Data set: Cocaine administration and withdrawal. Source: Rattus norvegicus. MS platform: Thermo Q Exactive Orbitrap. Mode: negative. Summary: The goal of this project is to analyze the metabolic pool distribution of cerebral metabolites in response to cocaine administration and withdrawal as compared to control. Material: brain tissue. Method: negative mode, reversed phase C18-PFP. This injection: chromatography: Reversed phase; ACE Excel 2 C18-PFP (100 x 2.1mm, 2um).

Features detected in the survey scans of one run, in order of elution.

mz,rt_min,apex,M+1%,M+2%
715.8,0.60,4.2e4,-,-
246.1,0.60,3.9e4,-,-
616.8,0.60,3.9e4,-,-
333.1,0.61,2.5e6,11,3
146.0,0.61,2.4e6,-,-
244.0,0.61,5.5e5,-,-
140.0,0.61,3.4e5,-,-
258.0,0.61,2.4e5,-,-
102.0,0.61,1.8e5,-,-
132.0,0.61,1.7e5,-,-
426.9,0.61,1.1e5,-,-
157.0,0.61,1.0e5,-,-
518.9,0.61,7.8e4,-,-
289.1,0.61,7.0e4,-,-
561.9,0.61,6.9e4,-,-
128.0,0.61,6.7e4,-,-
475.9,0.61,6.5e4,-,-
421.0,0.61,6.4e4,-,-
281.1,0.61,5.7e4,-,-
745.0,0.61,4.5e4,-,-
567.6,0.61,4.3e4,-,-
378.0,0.61,3.9e4,-,-
469.9,0.62,1.8e5,12,-
329.0,0.62,1.6e5,-,-
286.9,0.62,1.2e5,-,-
323.1,0.62,7.0e4,-,-
464.0,0.62,6.2e4,-,-
160.1,0.62,5.3e4,-,-
659.1,0.62,5.2e4,37,-
399.1,0.62,5.0e4,-,-
652.9,0.62,4.9e4,-,-
667.0,0.62,4.0e4,-,-
604.9,0.62,3.9e4,-,-
483.9,0.62,3.8e4,-,-
113.0,0.62,3.6e4,-,-
195.0,0.62,1.7e6,7,2
165.1,0.62,2.8e5,-,-
218.0,0.62,1.7e5,-,-
391.0,0.62,1.1e5,-,-
220.1,0.62,4.9e4,-,-
257.4,0.62,4.7e4,-,-
135.0,0.63,1.5e5,-,-
606.1,0.63,1.1e5,24,-
315.1,0.63,4.4e4,-,-
302.8,0.64,4.8e4,-,-
271.1,0.64,3.7e4,-,-
245.0,0.64,1.8e5,-,-
104.1,0.64,1.7e5,-,-
236.1,0.64,9.0e4,16,-
131.0,0.64,9.0e4,-,-
266.9,0.64,8.9e4,-,-
361.0,0.64,6.1e4,-,-
429.1,0.64,4.3e4,-,-
292.0,0.64,3.6e4,-,-
214.1,0.65,8.9e5,10,3
89.0,0.65,7.3e5,-,-
124.0,0.65,5.4e5,6,5
145.1,0.65,2.5e5,-,-
88.0,0.65,2.4e5,-,-
311.0,0.65,1.1e5,-,-
284.1,0.65,7.0e4,-,-
224.0,0.65,5.0e4,-,-
404.9,0.65,5.0e4,-,-
428.8,0.65,5.0e4,-,-
283.0,0.65,4.8e4,-,-
442.0,0.65,4.6e4,-,-
388.9,0.65,4.5e4,-,-
228.9,0.65,4.2e4,-,-
352.0,0.65,4.2e4,-,-
488.1,0.65,4.0e4,-,-
183.0,0.65,4.0e4,-,-
472.7,0.65,3.9e4,-,-
488.9,0.65,3.8e4,-,-
118.0,0.65,5.4e5,-,-
400.9,0.65,1.1e5,37,-
318.0,0.65,9.9e4,34,-
304.1,0.65,8.5e4,-,-
291.1,0.65,7.4e4,-,-
260.8,0.65,6.9e4,-,-
275.1,0.65,5.1e4,-,-
208.0,0.65,4.1e4,-,-
285.1,0.65,3.8e4,-,-
298.1,0.66,2.9e5,18,-
305.1,0.66,2.7e5,26,9
393.9,0.66,1.3e5,34,-
268.0,0.66,1.0e5,-,-
286.0,0.66,9.3e4,-,-
117.1,0.66,8.5e4,-,-
269.0,0.66,7.3e4,-,-
278.8,0.66,7.1e4,-,-
263.0,0.66,6.5e4,-,-
270.0,0.66,4.9e4,-,-
436.0,0.66,4.3e4,-,-
337.0,0.66,3.9e4,-,-
431.9,0.66,3.6e4,-,-
179.0,0.67,2.1e6,7,3
186.0,0.67,7.8e5,9,-
358.9,0.67,3.3e5,20,-
185.1,0.67,3.1e5,-,-
119.0,0.67,2.1e5,-,-
325.1,0.67,1.9e5,-,-
332.2,0.67,1.3e5,-,-
365.1,0.67,1.3e5,-,-
184.1,0.67,1.2e5,-,-
404.0,0.67,8.6e4,-,-
326.1,0.67,7.9e4,-,-
381.1,0.67,5.7e4,-,-
279.0,0.67,5.2e4,-,-
403.0,0.67,5.1e4,-,-
93.1,0.67,5.1e4,-,-
105.1,0.67,4.8e4,-,-
149.1,0.67,4.1e4,-,-
222.1,0.67,3.7e4,-,-
434.9,0.67,3.7e4,-,-
366.0,0.67,4.2e5,21,7
161.0,0.67,1.8e5,-,-
101.0,0.67,1.3e5,-,-
113.0,0.67,1.2e5,-,-
372.1,0.67,1.0e5,-,-
396.9,0.67,8.9e4,-,-
388.0,0.67,8.1e4,-,-
143.0,0.67,7.2e4,-,-
90.0,0.67,5.6e4,-,-
358.2,0.67,5.6e4,-,-
225.0,0.67,5.3e4,-,-
232.0,0.67,4.6e4,-,-
122.9,0.67,4.3e4,-,-
331.1,0.67,3.7e4,-,-
252.0,0.67,3.6e4,-,-
344.0,0.68,3.1e5,15,14
86.9,0.68,2.6e5,-,-
164.1,0.68,2.3e5,-,-
308.0,0.68,1.4e5,19,19
351.1,0.68,1.4e5,-,-
315.2,0.68,9.3e4,19,-
353.1,0.68,6.1e4,-,-
369.0,0.68,4.4e4,39,-
128.0,0.69,2.2e5,-,-
155.1,0.69,9.8e4,-,-
347.0,0.69,9.3e4,26,-
376.2,0.69,9.1e4,-,-
354.0,0.69,7.5e4,-,-
251.0,0.69,5.5e4,-,-
363.0,0.69,3.9e4,-,-
173.1,0.69,2.4e5,9,-
357.0,0.69,2.4e5,-,-
373.0,0.69,2.2e5,20,22
379.0,0.69,5.2e4,-,-
546.9,0.69,4.7e4,-,-
904.8,0.69,4.1e4,37,-
882.6,0.69,4.1e4,-,-
563.1,0.69,3.7e4,-,-
167.0,0.70,4.4e6,7,1
335.0,0.70,1.8e6,14,-
540.7,0.70,8.4e4,-,-
676.5,0.70,7.9e4,-,-
670.1,0.70,7.3e4,-,-
502.0,0.70,7.3e4,-,-
708.5,0.70,5.4e4,-,-
670.6,0.70,5.1e4,-,-
524.6,0.70,4.8e4,-,-
714.9,0.70,4.7e4,34,-
698.5,0.70,4.6e4,-,-
515.1,0.71,7.6e4,-,-
91.0,0.71,2.4e6,4,-
154.1,0.71,4.7e5,-,-
135.0,0.71,4.0e5,6,4
509.0,0.71,3.0e5,25,4
438.0,0.71,6.5e4,-,-
321.9,0.71,5.4e4,-,-
183.0,0.71,4.4e4,-,-
323.1,0.71,3.9e4,-,-
779.8,0.71,3.8e4,-,-
341.0,0.72,4.3e5,15,-
496.1,0.72,1.3e5,21,11
612.0,0.72,7.9e4,36,-
953.8,0.72,6.3e4,-,-
114.0,0.73,4.2e5,8,-
683.0,0.73,1.1e5,23,11
375.1,0.74,9.3e4,-,-
225.1,0.76,5.3e4,18,-
408.0,0.77,8.9e4,16,4
253.1,0.79,1.2e6,11,2
507.0,0.79,1.3e5,18,9
299.1,0.79,3.8e4,17,-
427.1,0.79,1.1e5,19,6
503.1,0.80,1.7e6,19,5
677.1,0.80,1.7e5,29,10
341.0,0.80,6.9e4,19,-
425.0,0.80,4.2e4,-,-
549.0,0.81,6.3e4,21,7
389.1,0.82,6.0e4,22,5
197.0,0.83,6.6e4,7,-
196.0,0.83,5.5e4,-,-
116.0,0.85,5.2e5,6,1
222.0,0.85,4.8e4,9,7
179.0,0.85,1.4e5,10,-
665.1,0.86,7.9e5,25,7
304.0,0.86,1.2e5,13,7
151.0,0.88,3.3e5,7,1
